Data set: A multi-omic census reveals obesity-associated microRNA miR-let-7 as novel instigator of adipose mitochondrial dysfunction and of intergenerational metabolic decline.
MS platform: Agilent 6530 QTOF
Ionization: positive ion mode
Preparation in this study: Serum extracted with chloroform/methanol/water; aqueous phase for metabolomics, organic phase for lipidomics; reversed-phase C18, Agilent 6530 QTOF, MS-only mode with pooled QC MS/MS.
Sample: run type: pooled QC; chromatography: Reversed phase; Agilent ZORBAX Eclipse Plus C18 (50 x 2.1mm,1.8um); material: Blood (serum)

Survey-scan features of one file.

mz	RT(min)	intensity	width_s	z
245.135	4.49	3.6e3	2	-
517.223	4.49	1.5e3	2	-
402.216	4.49	1.3e3	3	-
882.958	4.49	1.2e3	2	-
473.262	4.49	1.1e3	1	-
332.210	4.49	7.0e2	4	-
410.720	4.50	3.7e3	2	2
413.195	4.50	3.4e3	2	2
757.105	4.50	2.7e3	2	-
883.119	4.50	2.7e3	3	3
240.180	4.50	2.3e3	2	-
757.666	4.50	2.0e3	4	-
61.008	4.50	1.8e3	22	-
171.099	4.50	1.4e3	5	-
757.813	4.50	1.3e3	2	-
202.047	4.50	8.6e2	2	-
275.012	4.50	1.1e3	1	-
77.039	4.50	1.0e3	2	-
522.717	4.50	9.0e2	2	-
359.136	4.50	8.4e2	2	-
147.076	4.50	7.8e2	5	-
354.178	4.50	7.0e2	2	-
140.069	4.51	2.7e3	25	-
1044.427	4.51	1.5e3	2	1
167.012	4.51	1.2e3	7	-
178.122	4.51	1.2e3	7	-
316.212	4.52	1.4e3	2	-
235.056	4.52	1.0e3	2	-
273.133	4.52	9.8e2	1	-
199.095	4.52	8.8e2	8	-
231.105	4.52	8.8e2	2	-
476.811	4.52	8.2e2	2	-
146.980	4.52	8.1e2	17	-
460.273	4.52	2.8e3	2	1
254.138	4.52	2.5e3	2	-
194.142	4.52	1.8e3	2	-
232.154	4.52	1.1e3	2	-
358.242	4.53	3.1e3	2	-
514.229	4.53	1.1e3	2	-
363.194	4.53	9.3e2	2	-
171.102	4.53	9.1e2	2	-
375.158	4.53	8.9e2	2	-
100.157	4.53	7.3e2	3	-
584.769	4.53	7.3e2	2	-
432.733	4.54	2.3e3	2	2
435.212	4.54	2.1e3	2	-
130.008	4.54	2.1e3	26	-
136.050	4.54	1.7e3	8	-
346.189	4.54	1.6e3	2	-
474.252	4.54	1.5e3	2	-
90.508	4.54	1.4e3	18	-
169.122	4.54	8.6e2	3	-
775.383	4.54	1.7e3	2	1
145.044	4.54	9.8e2	3	-
209.111	4.54	9.1e2	3	-
539.267	4.55	3.9e3	2	1
585.275	4.55	1.4e3	2	-
412.206	4.55	1.0e3	2	1
212.122	4.55	9.3e2	4	-
1044.213	4.55	7.4e2	2	-
444.244	4.55	3.4e3	2	-
584.276	4.55	3.0e3	2	1
977.001	4.55	2.7e3	3	-
982.747	4.55	1.8e3	3	2
449.200	4.55	1.8e3	2	-
434.194	4.55	9.2e2	3	-
977.998	4.56	4.0e3	3	-
569.314	4.56	3.6e3	2	1
982.990	4.56	2.5e3	2	1
982.492	4.56	1.2e3	2	-
792.981	4.56	7.5e2	1	-
547.327	4.56	7.1e2	1	-
976.989	4.57	3.1e3	3	1
983.485	4.57	1.4e3	3	-
781.525	4.57	1.0e3	3	-
176.038	4.57	4.3e3	2	-
224.042	4.57	3.7e3	2	-
216.138	4.57	3.1e3	2	-
780.893	4.57	2.0e3	2	2
134.028	4.57	1.5e3	1	-
304.084	4.57	1.5e3	3	1
647.020	4.57	1.4e3	2	-
454.746	4.57	1.3e3	3	2
457.222	4.57	8.2e2	2	-
937.644	4.57	7.2e2	2	-
504.303	4.58	1.8e3	1	-
190.089	4.58	9.9e2	2	-
904.835	4.58	3.1e3	3	-
754.193	4.58	2.9e3	2	-
646.881	4.58	1.5e3	3	-
372.223	4.58	1.4e3	3	-
548.289	4.58	8.0e2	2	-
231.122	4.59	1.4e3	2	-
179.994	4.59	7.8e2	3	-
830.430	4.59	1.8e3	2	2
232.190	4.59	7.5e2	2	-
578.336	4.60	3.8e3	3	-
346.188	4.60	2.2e3	3	-
583.292	4.60	1.9e3	2	-
267.043	4.60	1.3e3	2	-
298.158	4.60	9.4e2	2	-
518.279	4.60	9.4e2	2	-
284.207	4.60	3.5e3	2	-
289.164	4.60	3.0e3	2	-
613.340	4.60	2.4e3	2	-
145.049	4.60	1.0e3	2	-
151.030	4.60	7.9e2	3	-
42.035	4.60	7.5e2	10	-
116.071	4.61	3.9e3	3	-
301.022	4.61	3.5e3	2	-
204.123	4.61	3.2e3	3	-
165.091	4.61	2.6e3	2	-
488.270	4.61	2.0e3	2	-
179.512	4.61	1.5e3	3	-
579.051	4.61	1.4e3	2	-
183.099	4.61	1.2e3	2	-
569.095	4.61	9.3e2	2	-
754.202	4.61	9.0e2	2	-
316.988	4.62	2.6e3	2	-
383.113	4.62	1.6e3	2	-
77.039	4.62	1.6e3	3	-
345.149	4.62	1.3e3	3	-
308.147	4.62	1.3e3	2	-
563.078	4.62	1.1e3	1	-
493.222	4.62	8.3e2	2	-
305.040	4.62	7.7e2	4	-
413.157	4.62	7.2e2	2	-
547.108	4.62	1.8e3	2	-
171.525	4.62	1.0e3	2	-
167.015	4.62	9.8e2	3	-
194.132	4.62	8.6e2	5	-
203.129	4.62	8.5e2	2	-
207.059	4.62	8.0e2	3	-
225.113	4.63	3.4e3	3	-
174.113	4.63	2.1e3	2	-
714.346	4.63	1.5e3	2	-
692.367	4.63	1.3e3	2	1
733.900	4.63	1.3e3	3	2
172.098	4.63	2.9e3	2	-
326.160	4.63	2.5e3	5	-
905.237	4.63	1.4e3	1	-
327.158	4.63	1.2e3	3	-
144.983	4.64	2.4e3	25	-
136.050	4.64	1.1e3	5	-
172.957	4.64	8.5e2	9	-
622.365	4.64	2.3e3	2	1
627.323	4.64	1.2e3	2	-
652.412	4.65	4.2e3	2	1
319.141	4.65	2.9e3	1	-
316.213	4.65	2.0e3	3	-
657.367	4.65	1.3e3	2	-
223.989	4.65	9.2e2	10	-
199.094	4.65	8.3e2	4	-
843.409	4.65	7.6e2	2	-
953.455	4.65	7.4e2	3	-
154.971	4.65	7.3e2	3	-
123.118	4.65	1.2e3	3	-
952.445	4.65	1.1e3	2	2
167.012	4.65	1.1e3	5	-
924.009	4.65	1.0e3	5	-
453.343	4.65	9.6e2	2	-
337.701	4.65	8.4e2	1	-
655.293	4.66	8.8e2	1	-
361.169	4.66	7.2e2	4	-
81.071	4.66	2.1e3	3	-
449.180	4.66	2.0e3	2	-
627.976	4.66	1.8e3	3	3
303.178	4.66	1.7e3	5	-
532.296	4.66	1.3e3	2	-
137.132	4.67	4.2e3	3	1
326.165	4.67	2.2e3	3	-
110.012	4.67	9.7e2	2	-
179.990	4.67	8.8e2	3	-
207.061	4.68	1.4e3	7	-
632.346	4.68	1.4e3	2	-
190.031	4.68	8.3e2	4	-
76.040	4.68	3.2e3	2	-
281.197	4.68	1.0e3	5	-
1045.537	4.69	2.9e3	2	1
696.437	4.69	2.2e3	2	1
523.272	4.69	1.5e3	2	-
145.046	4.69	1.0e3	6	-
178.121	4.69	8.5e2	7	-
251.105	4.69	3.9e3	1	-
666.393	4.69	1.1e3	2	-
229.041	4.70	3.6e3	8	1
195.994	4.70	1.1e3	5	-
328.229	4.70	7.6e2	2	-
114.068	4.70	3.3e3	25	-
132.101	4.70	2.6e3	4	-
614.345	4.70	2.3e3	2	1
156.102	4.70	2.0e3	2	-
209.078	4.70	1.4e3	4	-
924.024	4.70	8.0e2	3	-
352.165	4.71	2.5e3	3	-
128.108	4.71	2.0e3	2	-
827.398	4.71	1.3e3	2	1
196.096	4.71	1.2e3	2	-
86.098	4.71	1.0e3	2	-
190.035	4.71	9.5e2	5	-
